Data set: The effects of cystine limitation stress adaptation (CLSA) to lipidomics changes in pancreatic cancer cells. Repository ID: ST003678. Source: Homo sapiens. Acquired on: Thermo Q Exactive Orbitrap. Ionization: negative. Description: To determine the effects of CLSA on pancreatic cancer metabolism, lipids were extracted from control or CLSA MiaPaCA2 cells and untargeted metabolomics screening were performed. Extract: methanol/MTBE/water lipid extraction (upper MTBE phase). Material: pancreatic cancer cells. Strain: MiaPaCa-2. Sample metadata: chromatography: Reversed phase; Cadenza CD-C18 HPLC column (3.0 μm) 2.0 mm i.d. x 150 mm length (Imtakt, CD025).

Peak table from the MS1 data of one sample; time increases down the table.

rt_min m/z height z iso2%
21.87 832.6119 1.1e8 1 15
21.87 868.6501 4.0e6 1 14
21.87 829.6490 3.0e6 1 15
21.87 842.6350 2.3e6 1 14
21.87 900.6007 2.2e6 1 18
21.87 766.5809 2.2e6 1 -
21.87 714.5486 9.6e5 1 -
21.87 802.5661 9.5e5 1 -
21.96 1014.7161 1.7e6 1 22
21.96 729.5678 1.7e6 1 -
21.96 235.9265 7.9e5 - -
21.96 804.5829 7.6e5 - -
22.01 806.5967 5.5e7 1 14
22.01 770.5763 2.2e7 1 12
22.01 855.6666 8.9e6 1 16
22.01 874.5859 1.4e6 1 -
22.07 778.5803 3.7e6 1 -
22.07 752.5661 3.5e6 1 -
22.07 754.5814 3.5e6 - -
22.07 804.6196 1.9e6 1 -
22.07 838.5650 6.2e5 1 -
22.12 762.4079 3.6e6 - -
22.12 794.5758 1.9e6 1 -
22.12 716.5639 1.4e6 1 -
22.12 774.5705 9.4e5 1 -
22.12 782.5752 9.1e5 - -
22.18 1261.8193 3.7e6 1 26
22.18 796.5917 1.6e6 1 13
22.18 626.5509 1.5e6 - -
22.18 826.6460 8.7e5 - -
22.23 609.5608 2.3e7 1 9
22.23 829.6486 1.9e6 1 -
22.23 714.5482 1.4e6 1 -
22.28 803.6336 2.6e6 1 -
22.28 868.6498 9.3e5 1 -
22.33 744.5584 2.5e8 1 12
22.33 812.5473 3.9e6 1 15
22.36 780.5962 7.7e6 1 13
22.36 754.5813 6.2e6 1 13
22.36 891.6033 1.6e6 1 24
22.42 778.5806 7.7e6 1 -
22.42 842.5991 3.5e6 1 17
22.42 872.6455 1.1e6 1 -
22.42 612.5605 8.4e5 - -
22.42 820.6115 7.7e5 1 84
22.47 718.5433 9.0e6 1 13
22.47 852.6640 1.8e6 1 -
22.53 716.5641 3.8e6 1 10
22.53 1034.7419 9.3e5 - -
22.53 1235.8050 7.9e5 - -
22.58 769.3572 7.5e6 1 -
22.58 800.6312 2.2e6 1 -
22.58 846.6299 1.9e6 1 31
22.58 145.0516 1.9e6 - -
22.58 752.3674 1.8e6 1 -
22.58 173.0463 1.5e6 - -
22.58 665.5389 1.4e6 - -
22.58 804.5967 1.3e6 1 -
22.58 752.5659 7.9e5 - -
22.64 639.5236 2.7e6 1 -
22.64 1002.7165 2.4e6 1 22
22.64 816.6178 1.7e6 1 -
22.64 726.6294 8.5e5 - -
22.69 816.5807 2.8e6 1 13
22.75 780.5969 2.0e7 1 14
22.75 843.6670 7.3e6 1 14
22.75 848.5859 1.1e6 1 -
22.75 678.6088 6.2e5 - -
22.78 868.6504 1.0e6 1 -
22.84 784.5916 2.6e6 1 12
22.84 790.6020 8.5e5 1 -
22.89 754.5817 1.6e6 1 -
22.89 872.6898 1.5e6 - -
22.89 806.6131 1.1e6 1 15
22.89 872.6240 6.6e5 - -
22.94 818.6329 8.6e6 1 12
22.94 778.5815 3.2e6 1 -
22.94 796.5913 1.4e6 1 13
22.94 822.6068 1.0e6 1 -
22.94 886.6217 6.2e5 1 13
22.99 844.6477 8.6e5 1 -
23.05 840.6644 2.6e6 1 17
23.05 756.5971 2.5e6 1 -
23.05 1219.8109 1.3e6 1 34
23.11 792.6179 1.8e7 1 12
23.11 728.5640 9.0e6 1 -
23.11 758.5755 2.3e6 1 13
23.11 817.6494 8.3e5 - -
23.11 860.6068 7.7e5 1 -
23.22 1178.7824 1.3e7 1 29
23.22 664.5912 4.1e6 1 9
23.22 1246.7703 9.5e5 1 -
23.22 681.5834 7.7e5 1 -
23.22 806.6128 7.1e5 1 -
23.27 690.6087 1.1e7 1 14
23.27 886.6607 1.9e6 1 17
23.27 780.5969 1.7e6 1 29
23.27 707.5987 1.3e6 1 12
23.33 730.5794 1.8e7 1 12
23.33 702.5485 1.8e6 1 -
23.33 798.5684 1.2e6 1 -
23.38 860.6453 2.3e6 1 17
23.44 1084.7199 1.7e6 1 -
23.44 159.0672 1.2e6 1 -
23.44 874.6383 6.9e5 1 -
23.49 1016.7316 3.0e7 1 22
23.49 848.6241 2.2e6 1 -
23.49 970.7194 1.0e6 1 -
23.58 857.6821 9.1e7 1 16
23.58 638.5758 4.8e6 1 11
23.58 231.9320 2.3e6 - -
23.58 235.9265 2.0e6 - -
23.58 249.9784 1.5e6 - -
23.58 797.6499 1.5e6 1 -
23.58 804.5820 7.1e5 - -
23.61 704.5641 4.0e6 1 14
23.61 925.6681 2.6e6 1 20
23.61 664.5912 2.6e6 1 12
23.61 1152.7670 1.5e6 1 23
23.66 798.6071 8.2e6 1 14
23.70 883.6981 1.1e6 1 18
23.76 782.6125 1.0e6 1 -
23.76 806.6119 7.2e5 1 -
23.81 790.4388 2.6e6 1 -
23.81 822.6067 1.4e6 1 -
23.81 824.6218 1.2e6 1 17
23.81 834.6272 1.0e6 1 15
23.87 854.6797 4.6e7 1 18
23.87 990.7168 6.8e6 1 20
23.87 922.6653 2.8e6 1 19
23.87 871.6694 2.4e6 1 15
23.87 844.6511 6.6e5 1 -
23.92 710.6349 1.0e6 1 -
23.92 317.1247 7.7e5 - -
23.98 772.5920 5.7e6 1 13
24.01 831.6645 1.6e7 1 14
24.01 870.6296 3.0e6 1 14
24.01 899.6535 1.2e6 1 -
24.01 880.6950 8.0e5 1 -
24.07 678.6089 5.1e6 1 14
24.07 808.6280 1.6e6 1 14
24.07 695.5989 6.4e5 1 -
24.13 637.5919 6.7e6 1 9
24.13 1263.8352 2.6e6 1 30
24.13 231.9321 2.3e6 - -
24.13 782.6125 1.0e6 1 -
24.13 654.5820 9.3e5 1 -
24.13 922.6992 6.3e5 1 -
24.18 744.5948 9.1e5 1 37
24.23 640.5914 8.5e5 1 -
24.29 828.6620 1.6e7 1 18
24.29 797.3882 5.1e6 1 10
24.29 859.6978 2.9e6 1 19
24.29 1030.7473 1.8e6 1 26
24.29 896.6494 1.3e6 1 16
24.29 780.3985 1.1e6 - -
24.29 832.6268 6.1e5 1 -
24.34 844.6148 3.6e6 1 13
24.34 641.5391 1.9e6 1 -
24.34 676.6298 1.3e6 1 -
24.40 180.9741 6.5e5 - -
24.40 1166.7826 6.3e5 1 -
24.40 248.9608 6.2e5 - -
24.45 871.6981 2.9e6 - -
24.45 652.5916 1.3e6 1 -
24.45 812.6227 1.1e6 1 20
24.51 896.6821 7.9e5 1 -
24.51 856.6952 7.2e5 - -
24.56 834.6433 7.4e5 1 -
24.61 231.9322 1.4e6 - -
24.61 806.6128 7.0e5 - -
24.61 190.9293 6.2e5 - -
24.65 846.6655 1.0e6 1 17
24.71 1004.7321 2.0e6 1 23
24.76 868.6955 2.2e6 1 19
24.76 833.6803 6.6e5 1 -
24.76 728.6453 6.1e5 1 -
24.82 756.5972 1.1e6 1 -
24.87 845.6824 5.2e6 1 13
24.87 914.6925 1.8e6 1 18
24.87 820.6469 1.5e6 1 9
24.87 1206.8127 9.5e5 1 -
24.87 874.6407 6.8e5 - -
24.96 692.6241 9.1e7 1 11
24.96 760.6135 3.9e6 1 10
24.96 709.6142 3.4e6 1 21
24.96 874.7056 1.4e6 1 22
24.96 646.6111 1.2e6 1 -
24.96 190.9290 8.5e5 - -
24.96 1340.2426 8.2e5 1 53
24.96 792.6775 7.0e5 1 18
25.00 888.6761 1.4e6 1 26
25.00 682.5960 9.9e5 - -
25.03 758.6126 3.5e6 1 -
25.03 718.6396 2.3e6 1 11
25.09 1221.8264 1.1e6 1 28
25.09 876.6552 6.9e5 - -
25.15 842.6800 4.4e6 1 16
25.15 1044.7624 2.9e6 1 23
25.20 1180.7980 9.1e6 1 27
